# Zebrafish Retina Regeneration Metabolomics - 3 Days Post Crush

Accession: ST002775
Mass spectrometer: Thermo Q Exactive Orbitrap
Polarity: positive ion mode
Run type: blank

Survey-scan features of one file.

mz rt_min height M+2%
175.119 5.35 6.4e4 -
114.092 5.45 6.2e6 -
117.139 5.47 3.4e5 -
313.882 5.49 1.7e5 -
236.939 5.52 9.9e4 -
431.852 5.54 1.2e5 -
115.123 5.58 4.9e5 -
114.092 5.59 6.2e6 -
193.974 5.59 7.0e4 -
90.092 5.61 3.8e5 -
263.899 5.61 1.1e5 -
278.903 5.63 2.7e5 -
152.947 5.65 2.1e5 -
338.870 5.65 6.5e4 -
220.934 5.66 2.2e5 -
381.869 5.66 9.6e4 -
172.106 5.66 9.3e4 -
138.058 5.66 6.7e4 -
170.958 5.66 6.5e4 -
424.868 5.68 9.6e4 -
114.092 5.70 6.0e6 -
300.885 5.70 1.4e5 -
346.890 5.70 7.6e4 -
90.977 5.73 1.9e6 -
288.922 5.73 3.4e5 -
141.139 5.73 2.5e5 -
436.860 5.73 1.2e5 -
504.847 5.73 9.7e4 -
169.986 5.75 1.5e5 -
270.977 5.75 9.1e4 -
424.896 5.75 9.0e4 -
356.909 5.75 8.7e4 -
226.951 5.77 7.4e6 1
126.022 5.77 8.1e4 -
305.960 5.77 7.1e4 -
90.977 5.79 2.1e6 -
206.139 5.79 5.3e5 -
118.086 5.79 5.2e5 -
242.925 5.79 1.6e5 -
194.118 5.79 1.2e5 -
430.914 5.80 1.5e6 3
362.926 5.80 1.4e6 -
498.901 5.80 6.9e5 -
157.084 5.80 3.1e5 -
702.863 5.80 2.7e5 -
167.154 5.80 1.8e5 -
770.851 5.80 1.4e5 -
205.068 5.80 9.0e4 -
203.052 5.80 7.1e4 -
158.964 5.82 2.0e6 -
113.108 5.82 1.0e6 -
129.052 5.82 7.4e5 -
139.123 5.82 6.0e5 -
204.134 5.82 5.8e5 -
566.888 5.82 4.7e5 -
294.939 5.82 4.6e5 -
634.876 5.82 2.8e5 -
540.889 5.82 1.9e5 -
111.092 5.82 1.7e5 -
838.838 5.82 1.3e5 -
217.068 5.82 9.6e4 -
209.073 5.82 9.3e4 -
239.089 5.84 3.5e5 -
104.071 5.84 2.3e5 -
472.902 5.84 2.0e5 -
608.876 5.84 1.7e5 -
233.078 5.84 1.4e5 -
160.133 5.84 1.2e5 -
204.123 5.84 1.0e5 -
420.885 5.84 7.8e4 -
144.063 5.86 7.3e5 -
216.923 5.87 2.7e5 -
243.942 5.87 1.2e5 -
218.920 5.87 9.0e4 -
444.880 5.87 6.5e4 -
317.902 5.89 8.3e4 -
114.111 5.89 6.8e4 -
122.081 5.91 2.4e6 -
249.915 5.93 8.4e4 -
278.903 5.94 3.7e5 -
135.003 5.94 1.3e5 -
424.868 5.94 1.1e5 -
346.890 5.94 9.6e4 -
223.988 5.94 6.6e4 -
300.885 5.96 2.0e5 -
162.907 5.98 7.2e4 -
166.107 5.98 6.8e4 -
277.910 6.00 2.2e5 -
345.897 6.00 9.6e4 -
114.092 6.01 6.6e6 -
135.102 6.01 2.9e6 -
107.967 6.01 2.4e5 -
80.948 6.03 1.4e5 -
138.058 6.03 9.8e4 -
120.048 6.03 6.9e4 -
217.107 6.06 5.0e6 -
218.936 6.06 1.3e5 -
217.107 6.13 5.1e6 -
135.102 6.15 3.0e6 -
247.165 6.15 1.4e5 -
146.118 6.15 8.8e4 -
144.065 6.19 1.0e5 -
132.077 6.20 2.2e6 -
154.059 6.20 3.3e5 -
136.048 6.20 2.0e5 -
122.097 6.22 2.9e6 -
365.105 6.22 4.5e5 -
176.041 6.22 9.5e4 -
178.946 6.27 1.5e5 -
198.087 6.33 2.5e5 -
122.097 6.36 3.0e6 -
228.037 6.36 8.4e4 -
301.141 6.38 7.5e4 -
162.112 6.40 3.0e5 -
120.003 6.47 2.4e5 -
114.092 6.52 6.7e6 -
135.102 6.52 3.0e6 -
156.964 6.54 1.7e5 -
212.103 6.55 9.4e4 -
217.107 6.57 5.2e6 -
173.081 6.59 3.4e5 -
147.076 6.62 9.0e4 -
152.947 6.64 1.5e5 -
169.058 6.64 7.7e4 -
191.040 6.64 7.7e4 -
153.024 6.66 1.3e5 -
122.097 6.69 3.0e6 -
222.889 6.73 8.4e4 -
392.034 6.75 1.2e5 -
370.052 6.76 1.9e5 -
217.107 6.78 5.1e6 -
157.170 6.80 8.9e4 -
206.055 6.82 2.8e5 -
130.050 6.82 1.8e5 -
216.985 6.82 9.1e4 -
195.003 6.82 7.9e4 -
178.993 6.82 7.6e4 -
148.060 6.83 5.8e5 -
192.024 6.83 3.4e5 -
214.006 6.83 2.0e5 -
311.983 6.83 1.2e5 -
333.965 6.83 9.9e4 -
142.948 6.90 2.7e6 -
178.059 6.90 6.8e4 -
217.107 6.92 5.3e6 -
232.917 6.92 2.0e5 -
164.930 6.94 1.7e6 -
284.889 6.94 3.2e5 -
404.847 6.94 1.6e5 -
226.900 6.94 8.3e4 -
294.888 6.94 6.4e4 -
122.097 6.97 3.2e6 -
371.036 6.97 9.1e4 -
398.831 6.97 6.9e4 -
173.081 6.99 3.2e5 -
502.824 6.99 3.2e5 -
132.077 6.99 2.7e5 -
124.938 6.99 2.3e5 -
244.896 6.99 1.9e5 -
622.783 6.99 1.7e5 -
376.849 6.99 1.5e5 -
326.014 6.99 1.4e5 -
256.890 6.99 1.3e5 -
274.900 6.99 1.0e5 -
137.046 6.99 8.7e4 -
349.054 6.99 8.7e4 -
742.742 6.99 6.8e4 -
202.064 7.01 3.8e5 -
496.807 7.01 1.5e5 -
262.907 7.04 2.6e6 -
308.091 7.04 1.9e6 5
382.865 7.04 1.2e6 -
330.073 7.04 3.7e5 -
352.055 7.04 1.2e5 -
616.766 7.04 1.0e5 -
332.095 7.04 7.9e4 -
158.922 7.04 7.8e4 -
278.881 7.04 7.7e4 -
275.934 7.04 7.6e4 -
374.037 7.04 7.0e4 -
114.092 7.06 7.1e6 -
348.070 7.06 4.5e5 -
200.049 7.06 1.0e5 -
594.784 7.06 8.2e4 -
217.107 7.08 5.7e6 -
142.948 7.08 4.6e6 -
240.925 7.08 4.0e5 -
173.081 7.08 3.7e5 -
354.866 7.08 2.2e5 -
474.825 7.08 2.1e5 -
480.842 7.08 1.5e5 -
198.087 7.08 7.9e4 -
500.817 7.08 6.4e4 -
360.883 7.09 2.3e5 -
380.858 7.09 2.2e5 -
98.985 7.09 1.4e5 -
147.076 7.09 1.1e5 -
572.802 7.09 7.4e4 -
184.073 7.11 3.0e6 -
600.801 7.13 1.6e5 -
332.885 7.13 1.2e5 -
134.081 7.13 1.2e5 -
402.840 7.13 1.1e5 -
134.045 7.13 7.1e4 -
452.843 7.15 2.5e5 -
350.895 7.15 1.0e5 -
430.862 7.16 1.7e5 -
123.965 7.16 1.1e5 -
492.798 7.18 1.2e5 -
142.948 7.20 4.1e6 -
164.092 7.20 1.8e5 -
105.954 7.20 9.5e4 -
370.839 7.22 2.6e5 -
514.780 7.23 9.9e4 -
348.857 7.25 1.4e5 -
293.907 7.25 1.1e5 -
103.956 7.27 2.0e5 -
372.839 7.27 1.1e5 -
217.107 7.29 5.4e6 -
174.087 7.29 6.9e4 -
146.980 7.30 6.1e5 -
121.966 7.30 2.3e5 -
367.134 7.30 1.7e5 -
185.077 7.30 1.7e5 -
143.959 7.30 1.3e5 -
394.821 7.30 8.0e4 -
274.862 7.30 6.9e4 -
145.985 7.30 6.7e4 -
258.110 7.32 6.9e5 -
364.065 7.32 2.9e5 -
386.047 7.32 2.0e5 -
236.957 7.32 7.3e4 -
184.986 7.34 1.8e5 -
104.107 7.34 1.2e5 -
490.798 7.36 6.8e4 -
186.981 7.37 6.7e4 -
114.092 7.39 7.0e6 -
176.103 7.39 5.3e5 -
157.061 7.39 1.1e5 -
252.918 7.39 7.1e4 -
366.041 7.51 2.5e5 -
304.066 7.51 1.2e5 -
424.959 7.51 8.7e4 -
344.059 7.53 8.5e5 -
322.077 7.53 7.7e5 -
392.821 7.53 2.5e5 -
305.001 7.53 1.8e5 -
217.107 7.55 5.4e6 -
124.097 7.55 2.0e5 -
512.780 7.55 1.4e5 -
464.017 7.55 1.2e5 -
485.999 7.55 9.8e4 -
127.073 7.55 8.0e4 -
291.907 7.57 1.9e5 -
185.990 7.62 1.3e5 -
272.862 7.64 1.9e5 -
182.985 7.67 3.5e5 -
159.969 7.67 2.1e5 -
313.889 7.67 7.1e4 -
193.930 7.69 2.1e5 -
234.956 7.69 9.0e4 -
129.102 7.71 1.8e5 -
414.803 7.71 8.2e4 -
220.891 7.72 1.7e5 -
164.008 7.72 1.6e5 -
305.949 7.72 7.3e4 -
110.072 7.74 2.4e5 -
176.128 7.74 1.3e5 -
294.844 7.74 8.0e4 -
181.139 7.76 1.9e6 -
283.019 7.77 2.8e5 -
175.119 7.79 4.6e5 -
180.136 7.79 9.8e4 -
211.940 7.79 9.2e4 -
120.966 7.79 7.1e4 -
142.026 7.81 1.2e5 -
161.128 7.81 1.0e5 -
149.953 7.83 1.2e5 -
151.950 7.83 7.0e4 -
135.102 7.86 3.3e6 -
178.155 7.88 7.2e4 -
141.959 7.90 7.0e5 -
206.152 7.91 6.6e4 -
242.873 7.95 1.3e5 -
147.113 7.98 1.2e5 -
388.022 7.98 7.5e4 -
156.077 8.00 2.5e6 -
234.181 8.00 9.4e4 -
232.917 8.04 1.7e5 -
313.858 8.11 7.4e4 -
114.092 8.12 6.7e6 -
245.871 8.12 1.3e5 -
223.889 8.12 1.1e5 -
214.939 8.12 1.0e5 -
237.955 8.14 1.3e5 -
196.928 8.14 1.1e5 -
294.905 8.14 7.5e4 -
162.967 8.16 3.9e5 -
115.954 8.16 1.5e5 -
104.107 8.16 1.4e5 -
264.916 8.16 9.3e4 -
307.892 8.16 7.9e4 -
144.957 8.18 8.9e5 -
185.983 8.18 7.9e5 -
114.092 8.19 6.9e6 -
217.107 8.21 5.4e6 -
164.920 8.21 4.3e5 -
142.939 8.21 4.1e5 -
262.897 8.21 9.8e4 -
262.888 8.21 9.6e4 -
284.879 8.21 9.2e4 -
237.945 8.21 7.3e4 -
145.954 8.25 1.4e5 -
114.092 8.26 6.7e6 -
186.981 8.26 1.8e5 -
184.986 8.28 4.7e5 -
261.037 8.28 1.6e5 -
161.165 8.30 6.5e5 -
140.996 8.30 1.1e5 -
236.957 8.30 8.1e4 -
163.965 8.30 6.6e4 -
143.959 8.32 3.4e5 -
161.970 8.33 1.4e5 -
114.957 8.33 8.5e4 -
135.102 8.35 3.0e6 -
244.873 8.37 7.3e4 -
238.907 8.39 6.7e4 -
139.988 8.40 8.7e4 -
152.036 8.47 1.4e5 -
179.991 8.47 9.4e4 -
246.945 8.47 8.6e4 -
206.952 8.47 8.4e4 -
169.046 8.47 7.5e4 -
151.035 8.49 9.7e5 15
110.009 8.49 6.9e5 14
128.019 8.49 6.8e5 15
203.007 8.49 9.3e4 -
129.020 8.49 8.2e4 -
192.062 8.49 7.7e4 -
204.957 8.49 7.5e4 -
278.910 8.51 6.5e4 -
122.097 8.61 2.8e6 -
217.107 8.70 5.2e6 -
178.059 8.70 1.6e5 -
200.041 8.72 7.3e4 -
178.993 8.73 9.1e4 -
114.092 8.84 6.7e6 -
107.967 8.84 8.0e4 -
226.951 8.86 2.6e5 -
158.964 8.86 1.4e5 -
114.092 8.89 6.6e6 -
104.107 8.91 1.7e5 -
427.095 8.96 7.6e4 -
613.159 9.07 3.1e5 11
307.083 9.08 3.4e5 -
635.141 9.08 1.6e5 -
657.123 9.08 6.7e4 -
114.092 9.12 6.4e6 -
125.986 9.12 2.4e6 -
384.967 9.12 6.6e4 -
362.985 9.14 1.6e5 -
125.986 9.17 4.9e6 -
341.003 9.19 3.3e5 -
114.092 9.21 6.7e6 -
217.107 9.21 5.3e6 -
135.102 9.21 3.3e6 -
173.081 9.21 3.4e5 -
195.968 9.21 1.7e5 -
326.057 9.21 9.2e4 -
104.107 9.22 2.0e5 -
177.958 9.24 2.6e5 -
136.931 9.24 1.1e5 -
218.984 9.26 1.1e5 -
323.931 9.26 8.9e4 -
334.876 9.26 8.8e4 -
307.915 9.28 7.7e4 -
171.006 9.28 6.7e4 -
288.871 9.28 6.7e4 -
129.979 9.29 2.1e5 -
412.863 9.29 1.0e5 -
266.889 9.29 9.3e4 -
90.526 9.29 7.5e4 -
129.981 9.29 7.2e4 -
125.989 9.29 6.6e4 -
345.030 9.29 6.4e4 -
167.013 9.31 2.8e6 -
214.917 9.31 1.2e6 -
273.955 9.31 2.7e5 -
362.886 9.31 1.6e5 -
394.858 9.31 1.4e5 -
336.887 9.31 1.3e5 -
454.851 9.31 1.3e5 -
284.899 9.31 1.0e5 -
125.986 9.33 8.7e6 1
282.905 9.33 8.9e5 -
232.928 9.33 7.4e5 -
255.944 9.33 5.2e5 -
300.915 9.33 4.0e5 -
350.892 9.33 3.8e5 -
208.039 9.33 3.0e5 -
